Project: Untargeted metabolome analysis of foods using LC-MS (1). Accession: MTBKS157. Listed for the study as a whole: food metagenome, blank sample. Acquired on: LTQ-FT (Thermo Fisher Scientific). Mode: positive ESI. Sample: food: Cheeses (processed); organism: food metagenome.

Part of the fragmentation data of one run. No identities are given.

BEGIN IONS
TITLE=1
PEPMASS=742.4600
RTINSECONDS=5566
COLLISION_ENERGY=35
601.4920 100
END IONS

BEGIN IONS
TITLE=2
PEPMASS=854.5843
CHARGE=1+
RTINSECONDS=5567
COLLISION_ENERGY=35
291.2247 9
335.1703 6
837.2874 100
END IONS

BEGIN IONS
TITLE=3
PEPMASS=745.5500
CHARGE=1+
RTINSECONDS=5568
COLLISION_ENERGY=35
601.8860 11
602.8047 29
603.7327 59
604.5987 100
END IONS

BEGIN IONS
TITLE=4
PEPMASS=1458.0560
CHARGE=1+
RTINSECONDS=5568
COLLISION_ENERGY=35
512.7354 90
575.6346 92
576.4972 48
599.6587 49
711.3480 48
717.2562 61
739.9352 23
741.3408 100
742.3047 26
743.2991 34
981.6469 60
1094.3531 47
END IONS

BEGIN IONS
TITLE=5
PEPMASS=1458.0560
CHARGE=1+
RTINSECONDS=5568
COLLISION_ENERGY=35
575.5838 39
601.5094 62
716.2369 71
741.1868 4
742.4286 100
END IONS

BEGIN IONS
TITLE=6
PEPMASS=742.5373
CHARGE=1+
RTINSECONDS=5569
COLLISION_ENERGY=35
600.9446 11
601.5809 100
END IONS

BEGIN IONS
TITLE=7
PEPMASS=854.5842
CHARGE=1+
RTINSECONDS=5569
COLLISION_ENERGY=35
291.1207 5
793.3952 6
837.4096 100
END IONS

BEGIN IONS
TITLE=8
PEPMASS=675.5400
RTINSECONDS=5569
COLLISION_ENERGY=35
365.2575 5
598.5349 13
630.3281 6
657.3273 100
658.3105 4
END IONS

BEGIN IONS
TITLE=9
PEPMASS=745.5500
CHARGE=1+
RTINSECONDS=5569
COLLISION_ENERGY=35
602.4697 31
603.5718 24
604.6484 100
END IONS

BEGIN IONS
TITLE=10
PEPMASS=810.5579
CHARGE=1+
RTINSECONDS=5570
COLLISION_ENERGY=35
291.3565 12
335.0265 5
529.1160 6
749.4628 8
768.2900 4
793.3274 100
794.3841 52
END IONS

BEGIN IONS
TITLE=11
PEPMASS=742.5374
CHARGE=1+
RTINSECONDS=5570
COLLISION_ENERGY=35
601.5948 100
END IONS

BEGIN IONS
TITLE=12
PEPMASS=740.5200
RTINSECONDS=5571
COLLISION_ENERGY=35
599.5901 100
END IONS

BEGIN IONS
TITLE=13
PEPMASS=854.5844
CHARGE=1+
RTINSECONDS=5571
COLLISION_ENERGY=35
291.2191 5
793.3607 5
837.4081 100
END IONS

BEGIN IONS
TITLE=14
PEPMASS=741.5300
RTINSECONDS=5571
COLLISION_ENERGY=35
599.6595 25
600.5325 100
END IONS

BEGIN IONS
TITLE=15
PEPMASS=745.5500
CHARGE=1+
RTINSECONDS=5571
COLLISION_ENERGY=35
602.6567 35
603.8815 38
604.6260 100
END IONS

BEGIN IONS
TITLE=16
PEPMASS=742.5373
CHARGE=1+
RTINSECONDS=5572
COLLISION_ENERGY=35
601.5098 100
END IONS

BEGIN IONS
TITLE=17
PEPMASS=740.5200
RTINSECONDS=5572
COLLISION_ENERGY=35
599.5252 100
END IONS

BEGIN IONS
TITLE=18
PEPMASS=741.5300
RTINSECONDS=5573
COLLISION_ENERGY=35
599.6620 11
600.4700 100
END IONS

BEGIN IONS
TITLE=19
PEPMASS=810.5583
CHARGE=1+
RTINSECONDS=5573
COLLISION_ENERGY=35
291.2950 13
308.9249 5
335.1455 5
423.1766 4
631.1959 5
793.3893 100
794.3663 63
END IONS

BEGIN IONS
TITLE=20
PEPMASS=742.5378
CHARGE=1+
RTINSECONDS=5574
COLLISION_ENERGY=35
601.5390 8
602.6859 28
603.6467 100
END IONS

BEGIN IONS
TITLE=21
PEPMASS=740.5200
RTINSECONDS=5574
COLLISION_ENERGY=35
599.5154 100
END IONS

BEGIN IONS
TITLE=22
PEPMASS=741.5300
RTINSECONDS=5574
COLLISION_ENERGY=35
463.2936 4
599.7123 51
600.5323 100
723.9130 8
END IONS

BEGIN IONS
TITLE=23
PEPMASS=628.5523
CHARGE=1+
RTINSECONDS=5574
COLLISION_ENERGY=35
355.3906 98
383.3759 53
523.5733 100
610.5944 4
611.2366 8
END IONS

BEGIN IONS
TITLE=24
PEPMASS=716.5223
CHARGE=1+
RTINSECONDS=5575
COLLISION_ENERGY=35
575.4711 100
END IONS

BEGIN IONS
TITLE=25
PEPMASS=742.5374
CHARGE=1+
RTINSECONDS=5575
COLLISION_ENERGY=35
601.6265 9
602.6450 21
603.5591 100
END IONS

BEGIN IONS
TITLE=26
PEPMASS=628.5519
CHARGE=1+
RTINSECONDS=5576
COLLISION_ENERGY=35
327.3298 7
355.4229 80
383.3655 51
411.4724 5
523.5731 100
611.0855 6
END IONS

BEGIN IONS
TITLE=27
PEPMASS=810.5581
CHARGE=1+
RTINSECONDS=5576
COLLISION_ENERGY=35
291.2619 10
335.1475 5
705.4248 5
749.3576 4
793.3516 100
794.4518 56
END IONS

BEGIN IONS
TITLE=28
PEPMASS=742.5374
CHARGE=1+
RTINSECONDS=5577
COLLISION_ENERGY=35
601.5396 100
602.5479 28
END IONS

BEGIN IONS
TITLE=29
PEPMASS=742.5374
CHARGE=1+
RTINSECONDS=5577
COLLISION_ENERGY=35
601.6751 21
602.6127 72
603.5475 100
END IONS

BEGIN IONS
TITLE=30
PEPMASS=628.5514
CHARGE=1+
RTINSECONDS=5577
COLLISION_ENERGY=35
327.1903 5
355.3467 84
383.4066 53
523.6191 100
611.3492 11
END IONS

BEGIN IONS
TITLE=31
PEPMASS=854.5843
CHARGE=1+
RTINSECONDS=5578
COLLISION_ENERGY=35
750.1014 4
794.5891 5
838.3504 100
839.5023 33
END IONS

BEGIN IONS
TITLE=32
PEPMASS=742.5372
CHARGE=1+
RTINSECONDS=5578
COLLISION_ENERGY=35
601.5430 81
602.5392 100
END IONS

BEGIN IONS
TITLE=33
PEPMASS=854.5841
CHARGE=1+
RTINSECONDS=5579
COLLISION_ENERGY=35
291.2305 7
335.1878 4
353.0701 5
837.3137 100
838.3299 40
END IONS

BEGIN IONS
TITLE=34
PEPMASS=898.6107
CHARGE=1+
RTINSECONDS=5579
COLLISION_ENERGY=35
265.2387 5
289.2815 4
291.1877 9
317.2037 4
335.1253 7
422.6673 5
485.3549 6
511.1520 6
557.4341 7
617.2857 11
661.3038 7
881.4273 100
END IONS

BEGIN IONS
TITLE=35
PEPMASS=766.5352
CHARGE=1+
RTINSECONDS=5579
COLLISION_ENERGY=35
264.9973 5
309.1902 4
353.3126 5
473.6967 4
485.1065 7
623.2062 6
625.0041 20
625.6448 99
661.2216 5
722.3666 5
749.3448 100
END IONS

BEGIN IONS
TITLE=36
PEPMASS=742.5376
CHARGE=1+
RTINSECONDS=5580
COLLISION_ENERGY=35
601.5455 100
602.5609 55
END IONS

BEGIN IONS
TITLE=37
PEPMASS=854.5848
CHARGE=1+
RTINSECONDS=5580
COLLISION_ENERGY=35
335.2278 7
573.2133 5
794.2695 6
837.3660 100
838.4617 49
END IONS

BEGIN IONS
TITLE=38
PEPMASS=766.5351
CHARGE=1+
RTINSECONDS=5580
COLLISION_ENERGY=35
291.1680 10
309.2571 8
423.2294 5
625.5814 54
705.4136 5
722.8809 5
749.3404 100
END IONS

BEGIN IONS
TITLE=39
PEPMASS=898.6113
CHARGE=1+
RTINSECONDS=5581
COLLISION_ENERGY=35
335.1890 4
529.4017 4
881.4310 100
END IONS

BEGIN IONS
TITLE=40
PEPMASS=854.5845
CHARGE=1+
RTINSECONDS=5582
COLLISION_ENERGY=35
335.2247 8
749.2723 4
837.3399 100
838.3686 46
END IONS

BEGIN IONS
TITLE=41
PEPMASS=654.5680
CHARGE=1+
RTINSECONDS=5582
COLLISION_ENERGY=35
355.2734 97
381.2940 23
383.2257 24
409.4686 35
437.3655 6
549.5772 100
637.4249 21
END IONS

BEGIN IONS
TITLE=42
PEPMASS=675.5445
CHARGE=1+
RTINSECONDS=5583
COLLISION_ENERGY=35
273.9697 12
529.8998 5
533.3996 4
535.4754 100
588.0351 6
657.5421 17
658.3778 39
END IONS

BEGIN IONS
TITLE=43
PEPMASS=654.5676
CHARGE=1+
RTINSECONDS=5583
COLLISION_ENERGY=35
355.3808 99
381.4210 14
383.3171 11
409.4484 34
549.5640 100
637.4103 22
END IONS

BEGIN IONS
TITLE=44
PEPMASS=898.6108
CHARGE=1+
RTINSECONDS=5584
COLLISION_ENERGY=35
307.0704 9
319.3650 5
379.0384 6
397.2520 10
441.0449 7
447.2637 5
481.5092 14
535.3561 4
555.4539 4
613.8929 6
634.0345 11
755.5300 8
777.3863 5
881.1889 100
END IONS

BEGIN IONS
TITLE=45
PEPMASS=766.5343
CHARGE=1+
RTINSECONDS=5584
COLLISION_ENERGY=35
242.7336 5
317.3182 4
342.3150 6
473.3434 14
521.3195 4
626.0626 45
626.6837 52
662.1176 7
706.4716 5
749.4641 56
750.4278 100
END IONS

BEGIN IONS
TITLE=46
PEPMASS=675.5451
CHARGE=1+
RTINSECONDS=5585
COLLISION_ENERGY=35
442.7170 5
535.3764 100
599.4970 5
657.5898 39
658.6265 49
END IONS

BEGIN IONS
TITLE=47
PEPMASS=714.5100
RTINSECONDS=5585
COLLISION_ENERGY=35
573.5041 100
END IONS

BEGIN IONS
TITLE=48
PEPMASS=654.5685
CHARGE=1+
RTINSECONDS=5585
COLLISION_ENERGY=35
355.3124 100
381.4384 20
383.3311 19
409.4128 42
549.5739 88
637.4332 25
END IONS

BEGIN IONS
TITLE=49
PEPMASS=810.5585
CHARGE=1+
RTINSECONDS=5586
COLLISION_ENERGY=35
291.1534 8
335.1914 4
793.3472 100
END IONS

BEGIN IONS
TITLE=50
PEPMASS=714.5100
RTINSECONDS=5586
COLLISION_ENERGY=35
573.4971 100
END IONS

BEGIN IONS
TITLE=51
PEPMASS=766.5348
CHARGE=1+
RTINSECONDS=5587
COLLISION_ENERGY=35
247.2426 5
291.2670 16
292.2405 5
335.3459 8
397.2769 4
625.4792 10
626.4977 38
662.3915 5
749.3848 66
750.3575 100
END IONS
